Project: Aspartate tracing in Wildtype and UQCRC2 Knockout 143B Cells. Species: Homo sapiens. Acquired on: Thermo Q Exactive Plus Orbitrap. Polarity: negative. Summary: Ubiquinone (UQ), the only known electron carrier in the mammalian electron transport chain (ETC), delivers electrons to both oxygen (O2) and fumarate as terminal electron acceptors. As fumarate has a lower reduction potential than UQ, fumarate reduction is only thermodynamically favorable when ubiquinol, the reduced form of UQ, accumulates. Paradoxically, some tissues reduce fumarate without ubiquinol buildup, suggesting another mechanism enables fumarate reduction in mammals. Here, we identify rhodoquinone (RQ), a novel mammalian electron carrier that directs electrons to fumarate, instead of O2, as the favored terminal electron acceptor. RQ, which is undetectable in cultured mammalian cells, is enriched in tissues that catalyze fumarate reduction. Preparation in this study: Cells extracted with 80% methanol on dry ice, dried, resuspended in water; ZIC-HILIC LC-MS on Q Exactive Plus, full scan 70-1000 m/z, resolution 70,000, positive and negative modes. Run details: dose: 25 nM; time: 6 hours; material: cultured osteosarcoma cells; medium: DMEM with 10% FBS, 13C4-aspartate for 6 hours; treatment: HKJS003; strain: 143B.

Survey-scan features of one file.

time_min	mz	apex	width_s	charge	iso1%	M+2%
2.61	105.018	3.4e4	64	-	-	-
2.61	139.111	3.0e4	7	-	-	-
2.61	93.030	2.8e4	9	-	-	-
2.61	156.138	2.7e4	127	-	-	-
2.63	121.039	2.5e5	51	-	-	-
2.63	165.978	4.2e4	13	-	-	-
2.63	108.044	4.2e4	157	-	-	-
2.63	165.054	3.6e4	99	-	-	-
2.64	371.058	3.4e4	17	-	-	-
2.66	157.132	3.7e4	7	-	-	-
2.66	162.892	3.3e4	9	-	-	-
2.66	116.933	2.9e4	58	-	-	-
2.68	157.128	6.9e4	13	-	-	-
2.68	85.998	2.5e4	22	-	-	-
2.71	169.833	3.6e4	53	-	-	-
2.71	136.890	3.3e4	7	-	-	-
2.71	136.050	2.7e4	9	-	-	-
2.71	183.065	2.7e4	9	-	-	-
2.73	153.091	2.0e5	327	1	9	-
2.73	74.023	1.5e5	89	-	-	-
2.73	134.046	1.5e5	29	-	-	-
2.73	79.956	2.7e4	42	-	-	-
2.75	157.129	7.9e4	19	-	-	-
2.75	125.898	5.1e4	10	-	-	-
2.75	204.123	2.9e4	26	-	-	-
2.75	96.976	2.7e4	10	-	-	-
2.75	159.029	2.6e4	9	-	-	-
2.75	120.044	2.5e4	15	-	-	-
2.75	142.094	2.3e4	22	-	-	-
2.78	220.064	6.0e4	32	-	-	-
2.78	114.935	5.6e4	12	-	-	-
2.78	118.040	5.0e4	22	-	-	-
2.78	186.157	3.8e4	48	-	-	-
2.78	95.024	3.2e4	19	-	-	-
2.78	107.043	2.9e4	12	-	-	-
2.78	170.089	2.4e4	9	-	-	-
2.78	140.034	2.4e4	15	-	-	-
2.80	215.164	2.4e4	13	-	-	-
2.83	116.070	1.7e5	66	-	-	-
2.83	164.115	4.6e4	240	-	-	-
2.83	763.560	2.5e4	10	-	-	-
2.83	124.050	2.5e4	10	-	-	-
2.83	164.107	2.5e4	20	-	-	-
2.83	113.096	2.3e4	6	-	-	-
2.85	139.006	5.5e4	70	-	-	-
2.85	180.991	3.9e4	131	-	-	-
2.85	81.044	2.8e4	48	-	-	-
2.90	125.899	4.6e4	13	-	-	-
2.90	98.948	3.5e4	34	-	-	-
2.92	89.023	2.6e5	15	-	-	-
2.92	157.129	7.2e4	23	-	-	-
2.92	93.030	3.0e4	9	-	-	-
2.95	112.984	1.3e5	73	-	-	-
2.95	157.115	8.4e4	10	-	-	-
2.95	124.050	2.7e4	13	-	-	-
2.97	82.040	2.7e4	16	-	-	-
2.97	112.998	2.7e4	32	-	-	-
2.97	174.120	2.6e4	15	-	-	-
2.97	178.086	2.6e4	25	-	-	-
2.97	139.039	2.6e4	20	-	-	-
2.97	113.096	2.5e4	9	-	-	-
3.00	129.037	4.4e4	102	-	-	-
3.00	125.034	3.4e4	29	-	-	-
3.00	873.669	2.7e4	10	-	-	-
3.02	142.050	9.6e4	44	-	-	-
3.02	133.086	4.1e4	20	-	-	-
3.02	195.138	3.8e4	145	-	-	-
3.02	177.091	3.4e4	89	-	-	-
3.02	153.031	3.1e4	25	-	-	-
3.02	283.280	3.0e4	39	-	-	-
3.05	188.092	1.0e5	31	-	-	-
3.05	158.081	4.9e4	143	-	-	-
3.05	148.042	4.7e4	19	-	-	-
3.05	162.957	3.9e4	58	-	-	-
3.05	178.050	3.7e4	29	-	-	-
3.05	134.035	3.7e4	16	-	-	-
3.05	179.055	3.0e4	29	-	-	-
3.05	115.002	2.8e4	35	-	-	-
3.05	198.113	2.6e4	25	-	-	-
3.07	89.023	2.7e5	7	-	-	-
3.07	101.023	2.6e5	53	-	-	-
3.07	192.049	4.2e4	31	-	-	-
3.07	201.149	3.2e4	28	-	-	-
3.07	141.018	2.9e4	15	-	-	-
3.07	97.064	2.9e4	20	-	-	-
3.07	170.100	2.4e4	12	-	-	-
3.07	150.055	2.3e4	13	-	-	-
3.09	96.976	2.9e4	23	-	-	-
3.09	163.075	2.8e4	32	-	-	-
3.09	154.050	2.6e4	9	-	-	-
3.09	140.034	2.5e4	23	-	-	-
3.12	157.116	7.8e4	17	-	-	-
3.12	211.169	3.9e4	67	-	-	-
3.12	198.953	3.1e4	51	-	-	-
3.14	116.927	2.7e5	20	-	-	-
3.14	159.101	1.4e5	145	-	-	-
3.14	201.076	2.9e4	26	-	-	-
3.14	165.077	2.7e4	15	-	-	-
3.14	183.065	2.6e4	25	-	-	-
3.14	821.573	2.6e4	19	-	-	-
3.14	139.111	2.5e4	16	-	-	-
3.14	197.081	2.4e4	19	-	-	-
3.17	125.899	3.8e4	7	-	-	-
3.17	153.054	3.5e4	106	-	-	-
3.17	98.948	2.5e4	6	-	-	-
3.22	157.129	6.8e4	6	-	-	-
3.22	176.020	6.8e4	18	-	-	-
3.22	117.927	3.8e4	98	-	-	-
3.22	84.950	3.1e4	12	-	-	-
3.22	119.034	2.9e4	22	-	-	-
3.22	283.279	2.7e4	22	-	-	-
3.22	352.040	3.2e4	22	-	-	-
3.24	125.899	4.4e4	7	-	-	-
3.24	141.018	3.0e4	18	-	-	-
3.26	194.905	1.0e5	124	-	-	-
3.26	108.020	4.9e4	7	-	-	-
3.26	375.030	4.0e4	17	1	25	-
3.26	93.030	3.3e4	22	-	-	-
3.26	150.066	2.7e4	9	-	-	-
3.26	195.102	2.6e4	16	-	-	-
3.34	176.037	1.3e5	28	-	-	-
3.34	157.128	6.6e4	9	-	-	-
3.36	126.091	3.5e4	71	-	-	-
3.36	564.136	2.9e4	22	-	-	-
3.36	169.833	2.7e4	29	-	-	-
3.36	198.953	2.5e4	13	-	-	-
3.36	146.027	2.5e4	13	-	-	-
3.36	227.103	2.4e4	22	-	-	-
3.39	90.008	2.1e5	38	-	-	-
3.39	81.044	3.5e4	35	-	-	-
3.39	139.111	2.6e4	23	-	-	-
3.39	163.075	2.5e4	9	-	-	-
3.39	208.097	2.5e4	9	-	-	-
3.39	252.087	4.9e4	25	-	-	-
3.41	125.899	4.1e4	7	-	-	-
3.41	111.007	3.7e4	95	-	-	-
3.41	128.070	2.6e4	20	-	-	-
3.43	108.020	4.7e4	7	-	-	-
3.43	454.111	4.0e4	49	-	-	-
3.46	218.102	1.2e5	38	-	-	-
3.46	91.029	6.3e4	10	-	-	-
3.46	187.060	2.9e4	57	-	-	-
3.46	318.288	2.5e4	16	-	-	-
3.48	135.944	1.2e5	155	-	-	-
3.48	136.050	4.2e4	9	-	-	-
3.48	211.169	3.6e4	113	-	-	-
3.48	167.835	3.2e4	19	-	-	-
3.48	144.073	3.2e4	39	-	-	-
3.48	120.044	3.0e4	74	-	-	-
3.48	214.188	2.9e4	36	-	-	-
3.48	112.050	2.7e4	13	-	-	-
3.48	186.077	2.5e4	9	-	-	-
3.48	102.063	2.4e4	22	-	-	-
3.49	673.617	2.5e4	98	-	-	-
3.51	108.020	4.7e4	4	-	-	-
3.51	97.064	2.8e4	45	-	-	-
3.51	133.086	2.6e4	6	-	-	-
3.51	198.149	2.4e4	22	-	-	-
3.53	79.956	3.3e4	15	-	-	-
3.53	116.933	2.9e4	18	-	-	-
3.53	165.091	2.6e4	22	-	-	-
3.54	283.277	2.5e4	22	-	-	-
3.56	157.115	8.1e4	22	-	-	-
3.56	84.989	3.0e4	16	-	-	-
3.56	186.120	2.4e4	7	-	-	-
3.58	139.075	1.4e5	23	-	-	-
3.58	114.935	5.0e4	10	-	-	-
3.58	108.020	3.9e4	7	-	-	-
3.58	113.034	2.5e4	19	-	-	-
3.60	157.128	7.7e4	12	-	-	-
3.60	143.914	3.8e4	50	-	-	-
3.63	83.024	2.2e5	20	-	-	-
3.63	145.050	8.1e4	7	-	-	-
3.63	125.899	3.2e4	6	-	-	-
3.63	84.950	2.7e4	20	-	-	-
3.63	201.149	2.6e4	44	-	-	-
3.63	128.070	2.4e4	7	-	-	-
3.65	134.035	5.3e4	17	-	-	-
3.65	150.066	5.0e4	12	-	-	-
3.65	672.614	5.0e4	105	-	-	-
3.65	114.935	4.5e4	6	-	-	-
3.65	91.039	3.1e4	12	-	-	-
3.65	208.097	2.5e4	9	-	-	-
3.68	107.035	2.3e5	15	-	-	-
3.68	98.023	2.0e5	6	-	-	-
3.68	118.040	7.6e4	7	-	-	-
3.68	120.055	7.2e4	15	-	-	-
3.68	121.051	6.8e4	12	-	-	-
3.68	130.040	5.9e4	12	-	-	-
3.68	88.002	3.7e4	137	-	-	-
3.68	144.055	3.5e4	7	-	-	-
3.68	181.122	2.5e4	12	-	-	-
3.68	166.060	2.3e4	12	-	-	-
3.70	132.055	1.5e5	19	-	-	-
3.70	145.050	8.1e4	28	-	-	-
3.70	105.044	5.1e4	10	-	-	-
3.70	107.043	4.3e4	12	-	-	-
3.70	179.055	3.2e4	19	-	-	-
3.70	186.077	3.0e4	12	-	-	-
3.70	136.890	2.4e4	13	-	-	-
3.70	105.054	2.4e4	9	-	-	-
3.70	112.050	2.4e4	17	-	-	-
3.71	283.280	3.1e4	47	-	-	-
3.73	157.128	7.8e4	17	-	-	-
3.73	138.055	6.3e4	25	-	-	-
3.73	133.051	4.0e4	7	-	-	-
3.73	195.102	2.6e4	12	-	-	-
3.73	151.058	2.6e4	15	-	-	-
3.73	350.017	2.3e4	19	-	-	-
3.75	137.034	8.8e4	29	-	-	-
3.75	164.107	3.3e4	17	-	-	-
3.77	157.115	8.1e4	16	-	-	-
3.77	192.102	4.4e4	368	-	-	-
3.77	93.044	3.4e4	17	-	-	-
3.77	93.030	2.7e4	9	-	-	-
3.80	90.008	2.2e5	155	-	-	-
3.80	345.125	2.8e4	13	-	-	-
3.80	163.075	2.7e4	29	-	-	-
3.82	112.984	1.5e5	149	-	-	-
3.82	122.060	4.9e4	20	-	-	-
3.82	125.899	3.9e4	7	-	-	-
3.82	141.018	3.1e4	34	-	-	-
3.82	96.976	3.0e4	7	-	-	-
3.82	149.059	2.9e4	13	-	-	-
3.85	85.028	1.8e5	45	-	-	-
3.85	198.953	3.9e4	50	-	-	-
3.85	135.986	3.6e4	17	-	-	-
3.85	156.110	3.1e4	102	-	-	-
3.85	157.131	3.1e4	6	-	-	-
3.85	93.030	3.0e4	7	-	-	-
3.85	172.097	2.6e4	13	-	-	-
3.85	111.080	2.5e4	26	-	-	-
3.85	139.111	2.5e4	10	-	-	-
3.87	80.964	2.1e5	143	-	-	-
3.87	157.128	7.6e4	29	-	-	-
3.87	237.133	2.8e4	23	-	-	-
3.87	154.094	2.6e4	25	-	-	-
3.90	93.044	2.7e4	9	-	-	-
3.90	187.107	2.7e4	38	-	-	-
3.90	178.902	2.7e4	41	-	-	-
3.92	191.081	8.7e4	19	-	-	-
3.92	179.070	3.8e4	32	-	-	-
3.92	99.018	3.5e4	87	-	-	-
3.92	99.924	3.3e4	26	-	-	-
3.94	101.023	2.4e5	57	-	-	-
3.94	157.116	7.4e4	10	-	-	-
3.94	114.935	5.1e4	25	-	-	-
3.94	125.899	4.7e4	7	-	-	-
3.94	179.055	2.5e4	25	-	-	-
3.95	251.032	2.6e4	64	-	-	-
3.97	105.044	6.2e4	19	-	-	-
3.97	149.059	2.7e4	16	-	-	-
3.97	215.164	2.7e4	16	-	-	-
3.97	140.034	2.6e4	10	-	-	-
3.97	130.991	2.5e4	9	-	-	-
3.97	122.043	2.5e4	13	-	-	-
3.97	139.039	2.5e4	20	-	-	-
3.97	133.086	2.3e4	23	-	-	-
3.97	283.280	2.6e4	15	-	-	-
3.99	107.049	1.3e5	311	-	-	-
3.99	108.020	5.5e4	7	-	-	-
3.99	258.920	3.8e4	92	-	-	-
3.99	157.058	2.4e4	44	-	-	-
4.02	87.044	2.2e5	114	-	-	-
4.02	172.957	6.9e4	57	-	-	-
4.02	355.097	5.0e4	29	1	22	-
4.02	126.055	4.0e4	60	-	-	-
4.02	105.018	3.2e4	35	-	-	-
4.02	152.034	2.9e4	100	-	-	-
4.02	102.063	2.4e4	23	-	-	-
4.04	116.927	2.4e5	64	-	-	-
4.04	146.965	5.3e4	118	-	-	-
4.04	145.013	4.7e4	19	-	-	-
4.04	127.013	3.7e4	35	-	-	-
4.04	150.066	3.6e4	26	-	-	-
4.04	142.094	3.5e4	10	-	-	-
4.04	238.869	3.2e4	25	-	-	-
4.07	377.141	6.2e4	41	-	-	-
4.07	181.122	3.0e4	6	-	-	-
4.07	122.966	2.6e4	13	-	-	-
4.07	79.956	2.6e4	6	-	-	-
4.07	204.066	2.5e4	13	-	-	-
4.09	209.117	2.5e4	12	-	-	-
4.09	195.101	2.4e4	10	-	-	-
4.11	148.050	4.8e4	26	-	-	-
4.11	125.898	3.8e4	9	-	-	-
4.11	124.050	2.5e4	13	-	-	-
4.12	272.125	3.3e4	23	-	-	-
4.14	206.046	8.8e4	93	-	-	-
4.14	134.046	8.2e4	36	-	-	-
4.14	157.129	7.7e4	22	-	-	-
4.14	208.097	2.9e4	7	-	-	-
4.14	134.864	2.9e4	31	-	-	-
4.14	236.870	2.7e4	7	-	-	-
4.14	166.060	2.6e4	18	-	-	-
4.14	312.011	2.5e4	29	-	-	-
4.14	175.061	2.3e4	7	-	-	-
4.16	136.990	5.9e4	13	-	-	-
4.16	214.188	3.1e4	47	-	-	-
4.16	179.034	2.6e4	13	-	-	-
4.19	252.087	4.9e4	19	-	-	-
4.19	154.946	4.1e4	42	-	-	-
4.21	157.115	7.3e4	20	-	-	-
4.21	108.020	3.8e4	7	-	-	-
4.21	162.022	3.1e4	12	-	-	-
4.21	74.992	2.6e4	26	-	-	-
4.24	192.032	1.2e5	20	-	-	-
4.24	111.080	2.7e4	26	-	-	-
4.26	220.100	1.2e5	20	1	12	-
4.26	125.899	4.3e4	7	-	-	-
4.26	180.991	3.0e4	31	-	-	-
4.26	119.034	2.7e4	12	-	-	-
4.26	120.044	2.5e4	12	-	-	-
4.28	139.006	6.2e4	26	-	-	-
4.28	130.040	3.7e4	7	-	-	-
4.28	198.112	2.9e4	9	-	-	-
4.28	107.043	2.8e4	7	-	-	-
4.28	99.080	2.5e4	22	-	-	-
4.28	79.956	2.4e4	9	-	-	-
4.31	179.055	2.4e4	7	-	-	-
4.33	201.087	7.2e4	26	-	-	-
4.33	149.059	2.6e4	12	-	-	-
4.33	191.107	2.3e4	16	-	-	-
4.36	91.021	2.4e5	50	-	-	-
4.36	236.059	5.8e4	19	-	-	-
4.36	108.020	4.4e4	10	-	-	-
4.36	278.041	3.9e4	27	-	-	-
4.36	96.976	3.3e4	25	-	-	-
4.36	217.998	2.4e4	7	-	-	-
4.38	113.096	2.8e4	6	-	-	-
4.38	429.128	2.8e4	33	-	-	-
4.38	127.896	2.4e4	9	-	-	-
4.41	145.050	1.1e5	13	-	-	-
4.41	105.044	6.5e4	12	-	-	-
4.41	121.051	6.0e4	9	-	-	-
4.41	150.066	5.4e4	10	-	-	-
4.41	125.899	5.3e4	6	-	-	-
4.41	163.061	4.8e4	86	-	-	-
4.41	136.050	4.8e4	6	-	-	-
4.41	82.039	4.1e4	13	-	-	-
4.41	122.035	3.9e4	7	-	-	-
4.41	146.071	3.2e4	7	-	-	-
4.41	258.145	2.9e4	24	-	-	-
4.41	201.076	2.7e4	9	-	-	-
4.41	157.186	2.4e4	49	-	-	-
4.43	132.055	1.5e5	13	-	-	-
4.43	407.146	7.9e4	32	-	-	-
4.43	262.067	7.2e4	30	-	-	-
4.43	148.050	6.4e4	14	-	-	-
4.43	134.035	5.8e4	10	-	-	-
4.43	184.097	3.6e4	36	-	-	-
4.43	162.066	3.4e4	10	-	-	-
4.43	153.054	2.9e4	23	-	-	-
4.43	166.060	2.5e4	9	-	-	-
4.43	198.077	2.4e4	10	-	-	-
4.43	102.063	2.4e4	9	-	-	-
4.45	91.021	2.4e5	12	-	-	-
4.45	107.035	2.2e5	12	-	-	-
4.45	130.040	7.8e4	10	-	-	-
4.45	138.018	7.0e4	13	-	-	-
4.45	144.055	3.7e4	6	-	-	-
4.45	124.050	3.6e4	16	-	-	-
4.45	186.077	3.5e4	9	-	-	-
4.45	141.018	2.8e4	16	-	-	-
4.45	93.030	2.8e4	9	-	-	-
4.45	133.086	2.6e4	14	-	-	-
4.45	112.998	2.6e4	12	-	-	-
4.45	164.107	2.5e4	23	-	-	-
4.48	493.134	4.4e4	17	-	-	-
4.48	103.997	3.6e4	6	-	-	-
4.48	105.018	3.0e4	38	-	-	-
4.48	126.091	2.9e4	10	-	-	-
4.50	256.058	7.6e4	26	-	-	-
4.50	157.129	7.2e4	9	-	-	-
4.50	108.020	4.0e4	9	-	-	-
4.50	99.018	3.8e4	22	-	-	-
4.50	218.070	3.8e4	6	-	-	-
4.50	138.055	3.4e4	9	-	-	-
4.50	218.081	3.1e4	6	-	-	-
4.50	240.072	3.1e4	25	-	-	-
4.50	283.280	2.7e4	23	-	-	-
4.50	215.165	2.5e4	6	-	-	-
4.51	344.024	2.4e4	27	-	-	-
4.53	157.115	7.1e4	14	-	-	-
4.53	162.956	4.5e4	93	-	-	-
4.53	79.956	3.4e4	16	-	-	-
4.53	544.294	4.3e4	30	1	42	-
4.53	530.278	3.6e4	30	-	-	-
4.55	400.054	9.5e4	31	1	20	-
4.55	430.194	7.8e4	22	-	-	-
4.55	338.062	4.3e4	25	-	-	-
4.55	97.064	2.5e4	10	-	-	-
4.57	121.039	2.5e5	87	-	-	-
4.57	274.023	4.1e4	23	-	-	-
4.57	227.092	2.9e4	30	-	-	-
4.57	91.039	2.9e4	17	-	-	-
4.57	678.293	2.7e4	17	1	65	30
4.58	318.028	2.0e5	27	-	-	-
4.58	481.178	5.8e4	23	1	28	-
4.58	640.278	2.9e4	23	-	-	-
